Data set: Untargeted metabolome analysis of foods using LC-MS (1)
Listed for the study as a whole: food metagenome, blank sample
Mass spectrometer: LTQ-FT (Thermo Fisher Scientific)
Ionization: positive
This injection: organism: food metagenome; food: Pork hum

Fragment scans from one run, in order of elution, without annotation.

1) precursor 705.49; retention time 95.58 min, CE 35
Product m/z | abundance
409.35 | 100
353.24 | 81
687.51 | 78
547.49 | 29
688.66 | 21
605.38 | 14
548.69 | 12
410.34 | 7
354.33 | 6
590.51 | 5
579.47 | 5
606.79 | 4
351.40 | 4
376.22 | 4

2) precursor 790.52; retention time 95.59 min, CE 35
Product m/z | abundance
772.43 | 100
654.44 | 84
754.46 | 80
672.33 | 30
613.68 | 9
631.63 | 9
736.66 | 5
531.34 | 5
649.23 | 4
522.20 | 3
630.79 | 3
612.74 | 3
350.90 | 3
559.55 | 2

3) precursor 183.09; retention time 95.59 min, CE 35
Product m/z | abundance
164.89 | 100
146.83 | 53
128.93 | 10

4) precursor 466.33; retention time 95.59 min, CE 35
Product m/z | abundance
449.29 | 100
424.28 | 39
448.67 | 29
423.29 | 16
172.88 | 4
312.43 | 4
431.50 | 2
388.07 | 2

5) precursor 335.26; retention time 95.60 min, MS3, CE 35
Product m/z | abundance
277.28 | 100
317.39 | 19
149.04 | 16
241.32 | 12
160.94 | 12
261.30 | 11
221.19 | 11
211.10 | 9
187.14 | 9
203.40 | 7
279.37 | 7
259.21 | 6
243.16 | 5
172.92 | 5

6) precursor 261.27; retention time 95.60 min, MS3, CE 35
Product m/z | abundance
243.18 | 100
187.12 | 14
135.05 | 14
132.97 | 13
173.02 | 10
78.64 | 9
163.18 | 8
147.23 | 8
177.11 | 7
159.27 | 7
153.15 | 7
161.11 | 7
174.80 | 5
93.21 | 5

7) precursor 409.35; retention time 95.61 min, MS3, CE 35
Product m/z | abundance
353.50 | 100
285.50 | 60
335.54 | 19
204.53 | 8
352.83 | 6

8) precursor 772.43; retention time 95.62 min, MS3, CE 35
Product m/z | abundance
631.48 | 100
754.44 | 99
736.73 | 18
640.77 | 10
613.20 | 8
337.38 | 8
700.99 | 6
531.47 | 5
443.80 | 5

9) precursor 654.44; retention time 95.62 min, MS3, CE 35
Product m/z | abundance
556.79 | 100
374.21 | 66
392.12 | 45
640.02 | 11
300.11 | 10
574.45 | 9

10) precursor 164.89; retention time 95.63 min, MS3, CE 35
Product m/z | abundance
146.92 | 100
129.05 | 24
110.93 | 4
90.95 | 3

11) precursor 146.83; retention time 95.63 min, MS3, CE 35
Product m/z | abundance
68.93 | 100
61.03 | 58
84.66 | 49
128.76 | 44
100.51 | 38
110.96 | 11
80.86 | 8

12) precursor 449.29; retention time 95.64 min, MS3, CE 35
Product m/z | abundance
381.64 | 100
155.04 | 94
294.42 | 70
413.58 | 44
167.18 | 43
335.33 | 41
265.19 | 25
251.34 | 19

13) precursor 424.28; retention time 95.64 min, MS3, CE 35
Product m/z | abundance
173.04 | 100
308.43 | 23
290.25 | 19

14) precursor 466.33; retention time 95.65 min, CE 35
Product m/z | abundance
448.30 | 100
423.31 | 27
172.87 | 3

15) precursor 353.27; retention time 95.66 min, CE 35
Product m/z | abundance
335.36 | 100
261.24 | 92
243.18 | 16
263.17 | 8
279.03 | 5
165.03 | 4
317.31 | 4
163.07 | 4
186.91 | 3
259.15 | 3
268.87 | 3
265.23 | 3
191.07 | 2
160.67 | 2

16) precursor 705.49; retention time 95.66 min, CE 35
Product m/z | abundance
687.60 | 100
409.41 | 83
353.26 | 51
547.52 | 27
354.31 | 14
435.62 | 9
688.80 | 7
335.26 | 7
644.47 | 7
605.52 | 6
593.44 | 6
410.41 | 6
376.22 | 6
661.37 | 5

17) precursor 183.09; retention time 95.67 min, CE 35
Product m/z | abundance
164.92 | 100
146.86 | 50
128.88 | 11

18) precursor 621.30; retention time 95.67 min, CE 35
Product m/z | abundance
603.23 | 100
585.05 | 18
521.40 | 14
361.20 | 14
232.39 | 11
440.10 | 9
313.32 | 9
591.36 | 8
431.57 | 8
477.14 | 7
516.71 | 7
415.33 | 6
405.05 | 6
299.63 | 6

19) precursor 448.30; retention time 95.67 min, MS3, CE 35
Product m/z | abundance
405.30 | 100
250.50 | 83
293.17 | 27
154.98 | 23
168.42 | 19
294.43 | 17
377.63 | 14
318.36 | 13
251.40 | 8
392.38 | 7
265.29 | 5

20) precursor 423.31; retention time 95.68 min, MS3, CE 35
Product m/z | abundance
172.97 | 100
297.28 | 30
311.29 | 13
154.96 | 9
249.62 | 7
339.42 | 5
167.06 | 5
306.96 | 5
325.68 | 4
169.17 | 4
367.10 | 3
124.93 | 3
250.44 | 2

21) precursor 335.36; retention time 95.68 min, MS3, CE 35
Product m/z | abundance
277.37 | 100
317.30 | 38
243.22 | 26
261.24 | 18
207.26 | 17
147.12 | 15
161.32 | 14
299.30 | 11
216.90 | 8
241.45 | 7
121.17 | 5
230.89 | 5
221.16 | 5
111.00 | 4

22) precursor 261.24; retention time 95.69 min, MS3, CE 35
Product m/z | abundance
243.19 | 100
161.20 | 15
134.98 | 13
173.02 | 12
121.05 | 10
149.14 | 7
176.99 | 7
163.12 | 7
145.09 | 6
187.09 | 6
159.09 | 6
175.40 | 5
201.25 | 5
147.14 | 4

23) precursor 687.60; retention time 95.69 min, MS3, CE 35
Product m/z | abundance
670.33 | 100
449.37 | 57
333.03 | 44
351.38 | 16
487.35 | 15
359.25 | 11

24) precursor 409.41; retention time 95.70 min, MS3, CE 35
Product m/z | abundance
353.40 | 100
194.93 | 22
352.34 | 6

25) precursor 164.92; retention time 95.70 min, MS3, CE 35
Product m/z | abundance
146.93 | 100
128.98 | 32
144.70 | 3
68.86 | 3

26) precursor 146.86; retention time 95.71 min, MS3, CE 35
Product m/z | abundance
68.98 | 100
83.44 | 6
103.05 | 5
110.60 | 4

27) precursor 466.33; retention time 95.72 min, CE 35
Product m/z | abundance
448.25 | 100
423.24 | 27

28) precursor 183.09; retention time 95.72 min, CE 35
Product m/z | abundance
164.89 | 100
146.86 | 49
128.88 | 10

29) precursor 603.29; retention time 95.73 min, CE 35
Product m/z | abundance
287.35 | 100
585.51 | 85
361.39 | 77
269.26 | 63
317.10 | 18
441.39 | 17
584.48 | 13
199.16 | 9
455.55 | 8
566.52 | 7
186.96 | 6
483.61 | 6
489.39 | 6
415.22 | 6

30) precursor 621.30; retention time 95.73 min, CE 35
Product m/z | abundance
603.04 | 100
361.45 | 54
253.41 | 38
517.35 | 36
603.75 | 34
559.62 | 33
584.55 | 32
547.34 | 22
574.81 | 21
441.13 | 20
456.64 | 20
180.98 | 17
429.06 | 15
221.93 | 11

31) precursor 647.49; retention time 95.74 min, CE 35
Product m/z | abundance
629.60 | 100
611.77 | 27
573.58 | 26
367.34 | 17
241.34 | 8
534.31 | 8
261.40 | 8
309.01 | 7
587.11 | 6
243.27 | 6
559.47 | 6
353.42 | 5
630.51 | 5
589.63 | 5

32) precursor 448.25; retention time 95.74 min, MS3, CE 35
Product m/z | abundance
251.11 | 100
404.96 | 99
294.43 | 46
307.33 | 40
321.09 | 37
293.60 | 25
154.83 | 21
334.94 | 19
209.07 | 18
430.16 | 17
153.04 | 10
292.59 | 9

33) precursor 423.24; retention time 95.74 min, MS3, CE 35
Product m/z | abundance
155.02 | 100
173.03 | 83
325.14 | 34
180.97 | 27
195.13 | 20

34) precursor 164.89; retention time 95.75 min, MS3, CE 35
Product m/z | abundance
146.97 | 100
129.01 | 29
86.97 | 5
82.97 | 3

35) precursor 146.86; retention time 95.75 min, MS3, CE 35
Product m/z | abundance
68.82 | 100
119.17 | 51
128.95 | 34
51.55 | 17

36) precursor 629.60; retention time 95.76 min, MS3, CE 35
Product m/z | abundance
611.85 | 100
593.89 | 80
611.13 | 69
513.66 | 55
442.91 | 16
370.42 | 12
357.37 | 12
337.02 | 11
618.32 | 8
359.53 | 6
602.06 | 5

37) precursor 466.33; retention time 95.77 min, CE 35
Product m/z | abundance
448.26 | 100
423.29 | 34
172.99 | 2

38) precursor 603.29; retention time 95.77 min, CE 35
Product m/z | abundance
361.27 | 100
269.29 | 93
585.13 | 75
287.48 | 42
441.36 | 22
317.21 | 21
449.50 | 18
286.78 | 18
261.14 | 15
343.49 | 14
461.35 | 14
483.81 | 13
259.35 | 12
567.93 | 11

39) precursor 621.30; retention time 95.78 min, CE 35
Product m/z | abundance
603.34 | 100
399.85 | 59
361.47 | 46
602.53 | 38
561.76 | 23
419.26 | 20
273.07 | 19
535.40 | 18
392.47 | 18
269.14 | 17
520.48 | 16
577.46 | 12
277.21 | 10
546.53 | 10

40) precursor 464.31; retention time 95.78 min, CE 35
Product m/z | abundance
446.29 | 100
310.41 | 32
292.34 | 4
390.43 | 2

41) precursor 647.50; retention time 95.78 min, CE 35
Product m/z | abundance
629.49 | 100
611.65 | 35
573.61 | 21
506.38 | 13
353.02 | 12
593.74 | 12
589.67 | 11
591.45 | 11
473.68 | 7
261.09 | 7
397.18 | 7
253.45 | 6
335.01 | 6
553.43 | 6

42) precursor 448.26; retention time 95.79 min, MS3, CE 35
Product m/z | abundance
405.22 | 100
293.40 | 33
268.12 | 33
292.15 | 33
250.96 | 25
294.52 | 21
430.61 | 15
284.24 | 11
250.04 | 8
392.67 | 6

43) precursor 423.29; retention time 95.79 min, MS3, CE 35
Product m/z | abundance
172.95 | 100
325.16 | 23
207.07 | 18
233.09 | 15
367.11 | 12
198.54 | 9
307.48 | 9
267.27 | 7
310.97 | 4
148.86 | 3

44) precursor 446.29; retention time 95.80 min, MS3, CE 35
Product m/z | abundance
292.34 | 100

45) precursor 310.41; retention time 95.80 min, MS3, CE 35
Product m/z | abundance
292.55 | 100
249.10 | 45
149.04 | 27
95.08 | 20
123.72 | 18

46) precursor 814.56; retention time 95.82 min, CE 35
Product m/z | abundance
796.49 | 100
673.02 | 4
737.95 | 4
784.01 | 3
778.84 | 3
677.42 | 3
714.55 | 2

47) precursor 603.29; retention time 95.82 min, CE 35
Product m/z | abundance
361.41 | 100
585.56 | 71
269.31 | 47
287.34 | 33
584.65 | 27
317.08 | 24
268.67 | 24
545.63 | 23
441.37 | 21
357.45 | 18
420.62 | 17
291.28 | 15
489.08 | 12
539.54 | 11

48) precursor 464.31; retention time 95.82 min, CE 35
Product m/z | abundance
446.36 | 100
310.33 | 29
390.17 | 3
215.93 | 2
292.32 | 2

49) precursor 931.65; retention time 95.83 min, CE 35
Product m/z | abundance
466.00 | 100
913.48 | 77
874.15 | 54
870.45 | 47
758.05 | 35
466.61 | 15

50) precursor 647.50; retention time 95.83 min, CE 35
Product m/z | abundance
629.56 | 100
573.67 | 27
591.45 | 25
367.92 | 18
630.62 | 11
317.26 | 10
186.94 | 10
611.67 | 9
589.44 | 8
339.47 | 8
427.72 | 7
329.46 | 7
321.18 | 6
348.98 | 6

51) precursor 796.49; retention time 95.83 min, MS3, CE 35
Product m/z | abundance
778.48 | 100
518.39 | 9

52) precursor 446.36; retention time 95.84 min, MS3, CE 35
Product m/z | abundance
292.35 | 100

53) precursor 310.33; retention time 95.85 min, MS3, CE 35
Product m/z | abundance
266.49 | 100
292.50 | 30

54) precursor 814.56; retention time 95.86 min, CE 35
Product m/z | abundance
796.57 | 100
795.78 | 26
732.54 | 16
672.48 | 11
755.61 | 9
287.14 | 9
473.07 | 6
771.79 | 4
777.95 | 3
634.16 | 3

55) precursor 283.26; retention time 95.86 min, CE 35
Product m/z | abundance
265.20 | 100
247.23 | 30
199.00 | 11
224.93 | 10
213.16 | 6
195.12 | 5
239.40 | 5
109.00 | 4
149.08 | 4
169.03 | 4
265.84 | 4
207.20 | 4
209.18 | 3
136.94 | 3

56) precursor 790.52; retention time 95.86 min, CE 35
Product m/z | abundance
773.41 | 100
655.47 | 67
754.08 | 16
632.32 | 16
729.46 | 14
532.59 | 11
755.61 | 11
672.45 | 10
737.41 | 10
673.29 | 9
774.39 | 9
691.49 | 5
615.44 | 4
699.07 | 3

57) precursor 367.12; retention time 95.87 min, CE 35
Product m/z | abundance
205.06 | 100
349.26 | 5
206.38 | 3

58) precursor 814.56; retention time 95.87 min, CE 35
Product m/z | abundance
797.58 | 100
796.64 | 48
279.33 | 20
779.85 | 20
753.39 | 11
727.77 | 10
683.52 | 9
779.24 | 6
783.60 | 6
625.73 | 6
599.12 | 3
623.42 | 3
784.38 | 3
509.41 | 2

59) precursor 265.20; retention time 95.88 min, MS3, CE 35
Product m/z | abundance
247.30 | 100
135.25 | 9
94.99 | 7
163.19 | 7
157.10 | 6
191.35 | 6
122.79 | 5
149.14 | 4
137.11 | 4
109.14 | 3

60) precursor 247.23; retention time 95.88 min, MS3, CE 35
Product m/z | abundance
149.14 | 100
191.27 | 36

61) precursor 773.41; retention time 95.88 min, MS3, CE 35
Product m/z | abundance
631.50 | 100
754.53 | 83
755.46 | 77
632.50 | 64
474.25 | 25
224.91 | 16
531.38 | 5
337.17 | 4
352.59 | 4

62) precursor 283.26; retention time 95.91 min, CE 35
Product m/z | abundance
265.26 | 100
247.26 | 25
185.10 | 12
212.98 | 9
149.06 | 7
227.04 | 4
163.30 | 4
171.12 | 3
165.03 | 3
224.85 | 3
135.09 | 3
115.27 | 3
199.03 | 3
246.59 | 2

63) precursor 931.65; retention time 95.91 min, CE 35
Product m/z | abundance
466.30 | 100
869.69 | 68
811.94 | 66
885.42 | 48
769.19 | 18
913.91 | 14
640.37 | 14

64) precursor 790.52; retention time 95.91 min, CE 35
Product m/z | abundance
773.38 | 100
755.38 | 44
654.97 | 41
631.61 | 35
673.38 | 21
705.25 | 15
691.66 | 11
774.47 | 6
655.63 | 6
613.97 | 6
553.50 | 5
609.60 | 5
283.17 | 5

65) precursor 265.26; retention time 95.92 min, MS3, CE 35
Product m/z | abundance
247.21 | 100
241.68 | 14
177.15 | 13
163.15 | 8
153.06 | 6
109.06 | 6
148.89 | 5
95.19 | 5
221.25 | 4
124.99 | 4
209.17 | 3
137.04 | 3
189.30 | 3

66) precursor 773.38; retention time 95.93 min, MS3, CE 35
Product m/z | abundance
463.79 | 100
632.54 | 91
533.48 | 44
659.48 | 40
734.00 | 27
213.61 | 17
754.74 | 14
338.32 | 9
252.44 | 9

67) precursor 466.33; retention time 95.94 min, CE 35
Product m/z | abundance
449.35 | 100
448.30 | 36
424.20 | 23
423.20 | 14
173.05 | 3

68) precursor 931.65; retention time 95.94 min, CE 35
Product m/z | abundance
466.31 | 100
423.44 | 42
733.27 | 38
913.52 | 23
809.36 | 18
629.95 | 10
895.53 | 10
847.71 | 9
670.20 | 9
798.89 | 6
867.76 | 4

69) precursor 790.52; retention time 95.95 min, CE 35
Product m/z | abundance
772.42 | 100
754.46 | 73
654.57 | 49
672.39 | 31
631.71 | 21
632.44 | 16
614.34 | 16
613.66 | 14
773.73 | 5
649.68 | 4
698.46 | 3
658.38 | 3
396.95 | 2
648.66 | 2

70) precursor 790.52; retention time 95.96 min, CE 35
Product m/z | abundance
773.36 | 100
755.50 | 63
655.56 | 30
654.57 | 27
632.98 | 23
633.68 | 21
672.99 | 17
754.48 | 12
399.92 | 11
435.51 | 7
449.75 | 5
295.93 | 5
509.40 | 5
774.38 | 3

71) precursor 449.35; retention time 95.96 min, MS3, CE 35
Product m/z | abundance
293.17 | 100
154.94 | 53
252.63 | 40
333.56 | 30
406.38 | 26
151.07 | 26
431.30 | 25
238.12 | 10
252.00 | 8

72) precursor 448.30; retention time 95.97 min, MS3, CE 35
Product m/z | abundance
294.53 | 100

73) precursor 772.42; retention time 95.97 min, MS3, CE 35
Product m/z | abundance
754.55 | 100
246.50 | 50
609.21 | 37
337.38 | 12

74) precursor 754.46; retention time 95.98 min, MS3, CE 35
Product m/z | abundance
613.37 | 100
693.21 | 18
736.40 | 16

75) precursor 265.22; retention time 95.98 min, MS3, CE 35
Product m/z | abundance
247.27 | 100
163.16 | 9
149.20 | 9
155.11 | 7
137.04 | 6
123.33 | 4
135.11 | 4
166.72 | 4
94.96 | 3
191.11 | 3
124.92 | 2
169.31 | 2

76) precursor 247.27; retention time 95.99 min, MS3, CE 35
Product m/z | abundance
177.29 | 100
230.90 | 99
150.98 | 60
120.93 | 56
109.19 | 53
135.30 | 48
165.27 | 33
137.28 | 21
149.11 | 14

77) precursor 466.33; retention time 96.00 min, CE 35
Product m/z | abundance
449.18 | 100
424.31 | 34
423.66 | 3

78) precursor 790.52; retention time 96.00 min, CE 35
Product m/z | abundance
772.59 | 100
754.45 | 89
672.47 | 54
654.56 | 48
736.37 | 19
631.65 | 16
613.56 | 13
632.44 | 10
406.99 | 8
531.62 | 8
585.27 | 7
623.79 | 7
732.57 | 6
491.24 | 6

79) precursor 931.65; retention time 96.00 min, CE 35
Product m/z | abundance
466.34 | 100
914.25 | 80
886.35 | 57
639.51 | 33
495.43 | 32
712.79 | 30
538.49 | 29
801.33 | 21
467.03 | 18
283.37 | 16
672.69 | 15
861.85 | 14
915.14 | 13
523.85 | 11

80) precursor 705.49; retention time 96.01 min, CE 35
Product m/z | abundance
353.42 | 100
687.51 | 89
409.45 | 76
686.33 | 23
547.58 | 21
317.55 | 15
393.45 | 13
605.57 | 12
391.24 | 11
688.62 | 10
335.36 | 10
647.89 | 10
410.33 | 8
614.11 | 8

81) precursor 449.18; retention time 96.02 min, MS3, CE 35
Product m/z | abundance
294.17 | 100
154.95 | 65
251.99 | 37
431.55 | 32
194.29 | 29
407.42 | 23
392.30 | 22
295.31 | 20
308.05 | 19
181.65 | 11
154.04 | 11
177.06 | 8

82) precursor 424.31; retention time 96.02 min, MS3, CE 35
Product m/z | abundance
172.91 | 100
326.01 | 37
174.01 | 16
353.89 | 16
340.10 | 16
308.18 | 10

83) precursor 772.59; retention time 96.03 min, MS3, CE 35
Product m/z | abundance
631.55 | 100
754.50 | 62
613.56 | 19
654.61 | 10
736.44 | 7
450.42 | 5
350.98 | 5
295.23 | 4
531.53 | 3
600.52 | 3
565.48 | 3

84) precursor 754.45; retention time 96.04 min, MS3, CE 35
Product m/z | abundance
613.63 | 100
638.09 | 25
491.81 | 13

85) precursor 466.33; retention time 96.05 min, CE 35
Product m/z | abundance
449.17 | 100
424.31 | 22
423.41 | 4

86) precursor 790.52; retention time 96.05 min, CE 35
Product m/z | abundance
772.41 | 100
754.46 | 98
654.57 | 42
632.46 | 34
672.28 | 34
631.61 | 33
531.49 | 22
613.75 | 21
736.50 | 6
503.37 | 5
771.28 | 5
614.36 | 5
642.78 | 4
656.56 | 3

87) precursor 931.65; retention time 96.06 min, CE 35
Product m/z | abundance
466.39 | 100
782.86 | 47
875.92 | 38
898.51 | 29
603.44 | 27
895.64 | 24
246.25 | 14
527.40 | 14
493.53 | 8

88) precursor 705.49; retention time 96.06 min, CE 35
Product m/z | abundance
687.57 | 100
353.40 | 88
409.42 | 83
410.26 | 13
644.04 | 11
547.21 | 10
375.45 | 9
317.40 | 9
688.71 | 8
592.80 | 8
419.08 | 7
661.21 | 7
604.63 | 7
591.34 | 7

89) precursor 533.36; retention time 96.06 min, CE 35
Product m/z | abundance
515.25 | 100
277.20 | 91
392.43 | 35
487.24 | 33
295.09 | 29
231.17 | 19
232.01 | 11
497.15 | 11
368.30 | 10
391.55 | 9
469.38 | 8
186.19 | 4
303.44 | 4
471.70 | 3

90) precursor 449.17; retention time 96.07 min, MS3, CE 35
Product m/z | abundance
287.59 | 100
431.43 | 99
294.08 | 65
335.16 | 57
155.07 | 24
348.84 | 22
252.26 | 18
406.39 | 15
278.27 | 12

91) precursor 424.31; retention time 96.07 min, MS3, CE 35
Product m/z | abundance
311.38 | 100
370.85 | 76
368.32 | 65
138.11 | 60
194.42 | 55
153.95 | 39
173.19 | 34
